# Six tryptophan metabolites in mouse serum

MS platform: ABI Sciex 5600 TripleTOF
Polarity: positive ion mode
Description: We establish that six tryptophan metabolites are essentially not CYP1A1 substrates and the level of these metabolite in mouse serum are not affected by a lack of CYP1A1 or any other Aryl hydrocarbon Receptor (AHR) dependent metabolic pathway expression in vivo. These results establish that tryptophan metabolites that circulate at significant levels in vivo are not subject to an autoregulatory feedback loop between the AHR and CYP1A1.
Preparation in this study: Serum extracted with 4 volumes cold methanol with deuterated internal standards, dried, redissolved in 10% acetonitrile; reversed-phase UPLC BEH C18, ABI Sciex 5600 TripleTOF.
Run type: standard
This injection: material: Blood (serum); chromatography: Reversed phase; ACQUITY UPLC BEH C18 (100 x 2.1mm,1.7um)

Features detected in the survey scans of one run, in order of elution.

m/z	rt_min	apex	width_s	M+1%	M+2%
258.8616	19.64	2.7e2	14	-	-
422.7907	19.64	2.0e2	21	-	-
122.5817	19.64	1.8e2	14	-	-
90.4892	19.68	8.1e2	24	-	-
556.6918	19.68	4.0e2	19	-	-
69.4943	19.68	3.9e2	29	-	-
365.7896	19.68	3.2e2	21	-	-
404.8135	19.68	3.2e2	21	-	-
335.7953	19.68	2.9e2	14	-	-
98.4482	19.68	2.7e2	19	-	-
532.6852	19.68	2.4e2	21	-	-
375.7906	19.68	2.3e2	14	-	-
79.9416	19.68	2.3e2	24	-	-
238.8304	19.68	2.2e2	14	-	-
350.7809	19.68	2.2e2	21	-	-
499.6920	19.68	1.6e2	21	-	-
286.8831	19.68	1.6e2	24	-	-
513.8180	19.72	8.6e2	21	-	-
353.7606	19.72	7.0e2	19	-	-
76.4860	19.72	6.0e2	24	-	-
492.8164	19.72	6.0e2	19	-	-
453.7242	19.72	3.2e2	12	-	-
237.8659	19.72	3.1e2	21	-	-
354.7661	19.72	2.9e2	14	-	-
389.2534	19.72	2.8e2	19	-	-
201.0079	19.72	1.7e2	24	-	-
237.3752	19.72	1.5e2	14	-	-
425.7867	19.76	6.7e2	19	-	-
632.6132	19.76	6.6e2	17	-	-
447.7721	19.76	5.1e2	14	-	-
275.8638	19.76	2.3e2	24	-	-
361.7938	19.80	6.1e2	14	-	-
229.8833	19.80	1.8e2	14	-	-
